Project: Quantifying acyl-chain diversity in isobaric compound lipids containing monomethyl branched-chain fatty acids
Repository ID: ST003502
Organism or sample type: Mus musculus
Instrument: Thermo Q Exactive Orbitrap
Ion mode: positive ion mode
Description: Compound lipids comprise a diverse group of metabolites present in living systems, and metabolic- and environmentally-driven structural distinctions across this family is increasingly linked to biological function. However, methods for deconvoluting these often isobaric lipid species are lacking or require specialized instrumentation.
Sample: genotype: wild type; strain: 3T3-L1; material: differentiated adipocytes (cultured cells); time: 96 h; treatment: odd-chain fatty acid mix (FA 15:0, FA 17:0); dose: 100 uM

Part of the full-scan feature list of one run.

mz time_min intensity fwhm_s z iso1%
860.7715 27.56 1.5e6 3 1 68
565.5194 27.56 1.4e6 17 - -
906.8850 27.56 1.4e6 10 1 67
832.7394 27.56 1.4e6 3 1 61
549.4889 27.56 1.2e6 5 1 43
902.8151 27.56 1.2e6 3 1 62
780.7073 27.56 1.2e6 3 1 46
888.8000 27.56 1.0e6 3 1 56
563.5036 27.56 8.8e5 7 1 35
782.7230 27.56 8.0e5 4 1 66
766.6922 27.56 7.6e5 4 1 33
760.5842 27.56 6.5e5 4 - -
827.7100 27.56 5.9e5 3 1 66
855.7400 27.56 5.4e5 3 - -
825.6948 27.56 5.4e5 4 - -
790.6919 27.56 5.0e5 6 - -
916.8308 27.56 4.8e5 4 1 55
778.6923 27.56 4.7e5 5 1 47
853.7280 27.56 4.6e5 4 1 73
575.5030 27.56 4.2e5 3 - -
764.6753 27.56 4.1e5 6 - -
732.5525 27.56 4.1e5 6 - -
746.5681 27.56 4.0e5 4 1 41
768.7065 27.56 4.0e5 5 1 59
804.7068 27.56 4.0e5 4 1 53
839.7100 27.56 3.3e5 3 - -
664.4580 27.56 3.0e5 19 - -
547.4717 27.56 2.9e5 3 - -
535.4732 27.56 2.9e5 3 - -
844.7387 27.56 2.8e5 10 - -
535.5085 27.58 1.4e6 10 1 38
857.7356 27.58 6.2e5 10 1 70
592.5379 27.58 5.5e5 15 - -
848.8071 27.59 2.6e6 8 1 64
853.7622 27.59 4.5e5 6 1 54
963.8356 27.60 4.4e5 11 1 78
1076.9788 27.60 3.4e5 12 1 70
565.5528 27.62 2.3e6 16 - -
884.8207 27.62 8.5e5 8 1 57
986.9081 27.62 3.0e5 10 1 40
894.8849 27.65 1.3e6 8 1 67
839.8223 27.65 1.3e6 15 1 30
914.8538 27.65 6.5e5 12 1 76
369.3513 27.65 4.9e5 9 1 27
876.8005 27.66 2.7e6 3 1 60
523.5084 27.66 1.9e6 7 1 37
880.8694 27.66 1.9e6 8 1 67
890.8149 27.66 1.3e6 3 1 65
904.8315 27.66 1.3e6 3 1 57
960.8890 27.66 1.3e6 14 - -
839.7875 27.66 1.2e6 4 1 34
863.7882 27.66 1.1e6 7 - -
852.8377 27.66 1.1e6 8 1 66
866.8532 27.66 1.0e6 7 1 62
566.5584 27.66 9.1e5 11 1 25
509.4927 27.66 8.9e5 8 1 42
831.7204 27.66 7.0e5 9 1 56
860.7708 27.66 6.8e5 7 - -
1608.5049 27.66 4.3e5 6 1 83
903.8186 27.66 4.0e5 4 - -
822.7914 27.71 1.7e6 7 1 52
937.8197 27.71 1.5e6 10 1 63
1002.9430 27.71 5.9e5 10 1 66
566.5228 27.71 5.7e5 17 1 19
961.8950 27.71 5.2e5 14 - -
827.7464 27.71 4.5e5 7 1 52
1016.9582 27.71 4.4e5 10 1 79
974.9108 27.71 3.2e5 11 - -
988.9265 27.72 4.0e5 11 1 83
953.7935 27.72 3.1e5 10 1 62
889.8420 27.79 5.6e5 16 - -
926.8538 27.79 5.2e5 8 1 72
976.9270 27.82 1.5e6 9 1 66
990.9424 27.82 1.1e6 9 1 67
962.9104 27.82 9.9e5 9 1 72
881.7938 27.82 6.4e5 9 1 63
949.8986 27.82 5.3e5 9 - -
391.3106 27.82 3.4e5 79 1 30
876.8385 27.84 2.4e6 11 1 62
935.8793 27.84 1.2e6 15 - -
927.7782 27.85 7.7e5 9 1 59
824.7683 27.86 2.8e6 3 1 48
834.7548 27.86 2.8e6 3 1 61
808.7390 27.86 2.5e6 3 1 55
864.8005 27.86 2.3e6 3 1 56
878.8143 27.86 2.2e6 3 1 54
794.7233 27.86 2.1e6 3 1 54
862.7859 27.86 2.1e6 3 1 57
876.8005 27.86 2.0e6 3 1 58
846.7546 27.86 1.8e6 3 1 59
818.7237 27.86 1.5e6 3 1 52
806.7239 27.86 1.4e6 3 1 58
810.7525 27.86 1.3e6 3 1 45
796.7380 27.86 1.1e6 3 1 45
892.8319 27.86 1.1e6 3 1 61
874.7861 27.86 1.1e6 3 1 68
792.7077 27.86 1.0e6 3 1 65
890.8133 27.86 9.6e5 3 1 62
904.8303 27.86 7.9e5 3 1 61
860.7700 27.86 7.0e5 3 1 66
832.7397 27.86 6.7e5 3 1 59
760.5851 27.86 5.9e5 4 - -
780.7079 27.86 5.2e5 3 1 55
918.8454 27.86 4.8e5 3 - -
732.5527 27.86 4.6e5 7 - -
902.8149 27.86 4.4e5 3 1 46
766.6921 27.86 4.0e5 3 1 49
853.7263 27.86 3.7e5 3 - -
782.7229 27.86 3.7e5 3 - -
827.7089 27.86 3.7e5 3 1 60
888.8007 27.86 3.5e5 3 - -
746.5680 27.86 3.3e5 4 - -
563.5396 27.94 1.8e6 10 1 40
878.8516 27.94 9.3e5 10 1 48
871.7517 27.94 4.1e5 9 1 56
793.7112 27.94 3.4e5 6 - -
780.7072 27.94 3.2e5 5 - -
855.7776 27.95 2.2e6 10 1 61
901.7623 27.95 7.2e5 8 1 51
892.8695 27.95 4.2e5 9 1 62
885.7879 27.96 2.7e6 8 1 65
950.9108 27.96 1.6e6 8 1 69
964.9263 27.96 1.2e6 8 1 72
833.7958 27.96 1.2e6 8 1 68
936.8930 27.96 1.1e6 8 1 56
549.5239 27.96 1.0e6 10 1 41
579.5349 27.96 9.5e5 17 1 39
920.9008 27.96 8.6e5 9 1 57
922.8758 27.96 8.0e5 8 1 67
577.5206 27.96 7.1e5 10 1 42
591.5707 27.96 6.8e5 10 1 46
934.9169 27.96 5.6e5 8 1 63
591.5348 27.96 5.5e5 9 1 38
607.5660 27.96 4.4e5 7 1 34
886.8371 27.96 4.1e5 8 1 76
910.8666 27.96 3.7e5 13 1 15
972.8954 27.98 1.5e6 10 1 66
605.5504 27.98 8.5e5 16 1 37
862.8227 27.99 1.6e6 9 1 62
867.7780 27.99 3.5e5 8 1 65
974.9050 28.05 4.8e5 14 1 46
1016.9581 28.05 3.3e5 11 1 64
951.8359 28.07 5.7e5 11 1 63
866.8534 28.07 4.6e5 8 1 59
537.5240 28.08 2.9e6 7 1 39
829.7622 28.08 2.5e6 8 1 54
523.5085 28.08 1.6e6 8 1 36
807.7792 28.08 1.4e6 8 1 60
894.8851 28.08 9.6e5 8 1 79
565.5202 28.08 7.5e5 8 1 41
908.9012 28.08 6.7e5 7 1 67
806.7956 28.08 6.1e5 7 - -
853.8387 28.08 5.0e5 14 1 32
880.8701 28.08 4.8e5 6 1 54
845.7364 28.08 4.2e5 9 - -
848.7705 28.10 2.9e6 8 1 66
850.7849 28.10 2.9e6 8 1 51
836.7691 28.10 2.3e6 4 1 55
565.5549 28.10 1.9e6 8 1 39
834.7548 28.10 1.8e6 4 - -
808.7388 28.10 1.7e6 4 1 51
794.7234 28.10 1.4e6 4 1 53
876.8009 28.10 1.4e6 8 1 57
846.7541 28.10 1.3e6 4 1 52
862.7854 28.10 1.3e6 8 1 62
864.8004 28.10 1.3e6 9 - -
878.8158 28.10 1.1e6 9 1 59
806.7241 28.10 1.0e6 4 1 51
810.7540 28.10 9.0e5 9 - -
818.7240 28.10 8.9e5 4 1 53
792.7083 28.10 8.5e5 4 1 59
874.7863 28.10 7.6e5 8 1 63
892.8290 28.10 6.1e5 9 1 58
904.8294 28.10 5.5e5 7 - -
890.8157 28.10 5.2e5 9 1 68
832.7389 28.10 5.1e5 4 1 67
860.7709 28.10 4.9e5 7 1 61
780.7082 28.10 4.5e5 4 1 52
579.5708 28.10 4.2e5 11 1 44
797.7427 28.10 3.5e5 4 - -
766.6920 28.10 3.3e5 4 - -
888.8008 28.10 2.8e5 8 - -
872.8219 28.11 3.2e5 8 1 80
836.8073 28.13 1.1e6 8 1 61
841.7620 28.13 2.9e5 7 1 58
865.8043 28.15 6.6e5 9 - -
391.2632 28.17 3.3e5 40 - -
902.8543 28.20 4.6e5 9 1 65
925.8197 28.24 5.9e5 17 1 70
895.8093 28.24 4.7e5 10 - -
890.8541 28.26 1.6e6 13 1 64
896.8127 28.28 3.1e5 10 1 34
591.5711 28.36 1.9e6 10 1 39
563.5398 28.36 1.6e6 8 1 41
847.8113 28.36 6.5e5 8 1 60
892.8689 28.36 6.1e5 10 1 57
577.5549 28.36 3.5e5 10 1 46
869.7935 28.37 1.8e6 8 1 61
986.9112 28.37 1.6e6 10 - -
934.9179 28.37 5.5e5 8 1 73
948.9327 28.37 3.3e5 9 1 74
605.5505 28.37 3.2e5 10 1 44
964.9269 28.38 3.9e5 9 1 62
987.9146 28.40 1.1e6 10 1 45
899.8043 28.40 6.7e5 7 1 64
876.8392 28.40 3.1e5 9 1 72
850.7853 28.44 3.0e6 3 1 52
822.7544 28.44 2.9e6 3 1 56
848.7703 28.44 2.4e6 3 1 52
836.7701 28.44 2.2e6 3 1 52
820.7391 28.44 2.0e6 4 1 56
824.7687 28.44 1.7e6 3 1 53
864.8001 28.44 1.5e6 3 1 54
878.8156 28.44 1.5e6 3 1 56
876.8008 28.44 1.3e6 3 1 56
834.7548 28.44 1.3e6 4 1 65
808.7391 28.44 1.2e6 4 1 57
862.7860 28.44 1.1e6 3 1 70
838.7831 28.44 1.0e6 3 1 46
794.7233 28.44 8.6e5 4 1 57
810.7538 28.44 7.9e5 3 1 54
846.7543 28.44 7.3e5 4 1 64
892.8298 28.44 6.4e5 3 1 52
890.8157 28.44 6.3e5 3 1 69
904.8315 28.44 6.1e5 3 1 59
806.7234 28.44 6.1e5 4 1 64
796.7383 28.44 6.0e5 4 1 48
874.7867 28.44 5.9e5 3 - -
792.7074 28.44 5.4e5 4 - -
818.7239 28.44 5.4e5 3 1 66
906.8464 28.44 5.3e5 3 1 59
860.7639 28.44 3.9e5 7 1 62
577.5195 28.44 3.2e5 12 - -
780.7075 28.44 3.2e5 3 - -
832.7396 28.44 3.2e5 4 1 64
902.8158 28.44 3.1e5 3 1 57
965.8513 28.46 5.8e5 10 1 66
963.9086 28.49 2.8e5 26 - -
537.5240 28.50 2.7e6 7 1 36
551.5396 28.50 1.0e6 7 1 38
908.9013 28.50 6.2e5 8 1 72
579.5348 28.50 6.0e5 8 1 37
391.3110 28.50 3.9e5 127 1 27
551.5045 28.50 3.5e5 10 1 39
843.7776 28.52 1.8e6 8 1 71
821.7960 28.52 8.3e5 7 1 59
579.5704 28.52 4.7e5 8 1 43
922.9164 28.52 4.1e5 8 1 70
867.8567 28.52 4.0e5 7 1 32
880.8693 28.52 3.4e5 7 1 57
894.8857 28.53 3.9e5 7 1 55
886.8378 28.54 7.6e5 7 1 68
613.5710 28.54 2.9e5 7 1 62
850.8232 28.56 3.1e5 6 1 55
369.3513 28.60 1.0e6 5 1 24
905.8734 28.61 3.5e5 14 - -
916.8700 28.61 3.2e5 9 1 71
822.7543 28.63 2.0e6 3 1 56
850.7850 28.63 1.9e6 3 1 60
848.7701 28.63 1.5e6 3 - -
836.7697 28.63 1.4e6 3 1 55
824.7688 28.63 1.3e6 2 1 48
864.8010 28.63 1.1e6 2 1 54
878.8161 28.63 1.0e6 2 1 54
834.7549 28.63 9.2e5 3 1 58
876.8014 28.63 9.0e5 3 1 58
862.7858 28.63 8.1e5 3 1 53
808.7387 28.63 7.7e5 3 1 62
810.7538 28.63 5.9e5 3 - -
892.8315 28.63 4.6e5 3 1 51
890.8166 28.63 4.1e5 3 1 65
874.7861 28.63 4.1e5 3 1 60
806.7237 28.63 4.1e5 3 1 62
818.7237 28.63 4.1e5 3 1 57
792.7076 28.63 3.6e5 3 1 53
847.7579 28.63 3.4e5 3 - -
904.8307 28.63 3.4e5 3 1 65
906.8431 28.63 3.1e5 3 1 68
904.8697 28.65 4.9e5 14 - -
866.8135 28.68 3.6e5 2 - -
1000.9264 28.75 2.9e5 10 - -
822.7541 28.76 2.6e6 2 1 52
850.7852 28.76 2.0e6 2 1 54
820.7387 28.76 2.0e6 2 1 57
848.7698 28.76 1.9e6 2 1 55
836.7696 28.76 1.5e6 2 1 57
824.7683 28.76 1.2e6 2 1 47
834.7546 28.76 1.2e6 2 1 59
808.7384 28.76 1.2e6 2 1 48
876.8009 28.76 9.8e5 2 1 54
864.8004 28.76 8.4e5 2 1 65
794.7230 28.76 8.4e5 2 1 55
862.7858 28.76 7.9e5 2 1 68
846.7542 28.76 7.6e5 2 1 59
878.8146 28.76 6.5e5 2 1 64
810.7531 28.76 6.3e5 2 1 47
818.7235 28.76 6.0e5 2 - -
806.7235 28.76 5.5e5 2 1 60
874.7856 28.76 5.1e5 2 1 63
796.7382 28.76 4.9e5 2 - -
792.7073 28.76 4.7e5 2 1 57
890.8164 28.76 4.3e5 2 1 58
892.8300 28.76 4.1e5 2 - -
904.8308 28.76 3.5e5 2 - -
860.7700 28.76 3.3e5 2 1 56
832.7390 28.76 3.1e5 2 1 66
906.8444 28.76 3.0e5 2 - -
939.8352 28.78 5.1e5 20 1 70
577.5547 28.78 3.2e5 9 1 44
1004.9579 28.78 3.4e5 20 - -
1018.9733 28.78 2.9e5 13 1 71
878.8537 28.79 1.6e6 10 1 62
883.8089 28.79 4.7e5 10 1 59
820.7389 28.83 2.7e6 2 1 55
848.7698 28.83 2.6e6 2 1 62
834.7543 28.83 1.6e6 2 1 59
876.8005 28.83 1.4e6 2 - -
862.7856 28.83 1.2e6 2 - -
794.7231 28.83 1.2e6 2 - -
837.7735 28.83 1.1e6 2 - -
846.7543 28.83 9.7e5 2 - -
809.7423 28.83 8.8e5 2 - -
818.7230 28.83 7.9e5 2 1 55
810.7531 28.83 7.7e5 2 - -
910.8707 28.83 7.6e5 9 1 23
874.7857 28.83 6.8e5 2 1 59
792.7071 28.83 6.6e5 2 1 48
879.8189 28.83 5.0e5 3 - -
860.7694 28.83 4.6e5 2 1 71
832.7389 28.83 4.1e5 2 1 60
807.7269 28.83 3.7e5 2 - -
797.7423 28.83 3.6e5 2 - -
920.8620 28.83 3.5e5 2 - -
780.7079 28.83 3.5e5 2 - -
760.5840 28.83 3.5e5 2 - -
893.8361 28.83 3.2e5 2 - -
902.8165 28.83 3.1e5 2 - -
732.5519 28.83 3.0e5 2 - -
890.8548 28.84 3.1e5 11 1 48
913.8198 28.86 4.2e5 9 1 70
909.8675 28.87 2.2e6 9 - -
974.9112 28.87 1.6e6 9 1 66
888.8529 28.88 4.4e5 7 1 61
836.7701 28.89 2.5e6 3 1 56
834.7549 28.89 2.1e6 3 1 51
808.7388 28.89 1.8e6 3 1 53
876.8016 28.89 1.6e6 3 1 61
862.7861 28.89 1.6e6 3 1 54
794.7232 28.89 1.5e6 3 1 50
864.8005 28.89 1.5e6 3 1 51
846.7548 28.89 1.3e6 3 1 65
878.8149 28.89 1.2e6 3 1 55
806.7235 28.89 1.1e6 3 1 51
818.7237 28.89 1.0e6 3 1 59
369.3514 28.89 9.7e5 7 1 31
874.7858 28.89 8.8e5 3 1 64
810.7538 28.89 8.5e5 3 1 46
792.7074 28.89 8.5e5 3 1 51
796.7380 28.89 8.3e5 3 1 47
890.8162 28.89 6.8e5 3 1 55
892.8303 28.89 6.0e5 3 1 65
904.8315 28.89 5.5e5 3 1 58
832.7395 28.89 5.3e5 3 1 57
860.7705 28.89 5.2e5 3 1 57
780.7077 28.89 4.7e5 3 1 40
902.8180 28.89 4.1e5 3 1 50
906.8454 28.89 4.1e5 3 1 66
766.6912 28.89 3.4e5 3 1 44
920.8621 28.89 3.3e5 3 1 54
760.5850 28.89 3.3e5 5 1 48
782.7225 28.89 3.2e5 3 1 51
888.8019 28.89 3.0e5 4 1 60
549.4880 28.89 2.9e5 3 1 37
565.5548 28.93 5.8e5 7 1 45
852.8380 28.94 2.0e6 7 1 62
551.5397 28.94 1.0e6 7 1 43
857.7934 28.94 7.4e5 7 1 63
579.5710 28.95 1.2e6 8 1 43
834.8273 28.97 1.4e6 8 1 55
852.7974 28.97 5.1e5 2 - -
879.8186 28.97 3.2e5 2 - -
918.8860 29.03 5.1e5 13 - -
919.8893 29.06 3.8e5 11 - -
928.9190 29.11 3.8e5 7 1 60
827.7987 29.12 3.0e5 7 1 56
953.8513 29.15 3.0e5 11 - -
948.8953 29.18 2.4e6 12 1 63
892.8697 29.19 9.8e5 12 - -
893.8731 29.21 6.2e5 11 - -
897.8249 29.24 3.2e5 11 - -
988.9268 29.26 1.0e6 9 1 70
922.8796 29.32 1.7e6 8 1 60
565.5546 29.37 6.5e5 6 1 44
537.5246 29.37 3.1e5 7 1 42
866.8536 29.38 1.2e6 8 1 60
593.5866 29.38 5.9e5 8 1 48
871.8088 29.38 4.1e5 7 1 65
822.7543 29.43 2.2e6 4 1 57
820.7391 29.43 1.8e6 2 1 57
850.7852 29.43 1.7e6 4 1 54
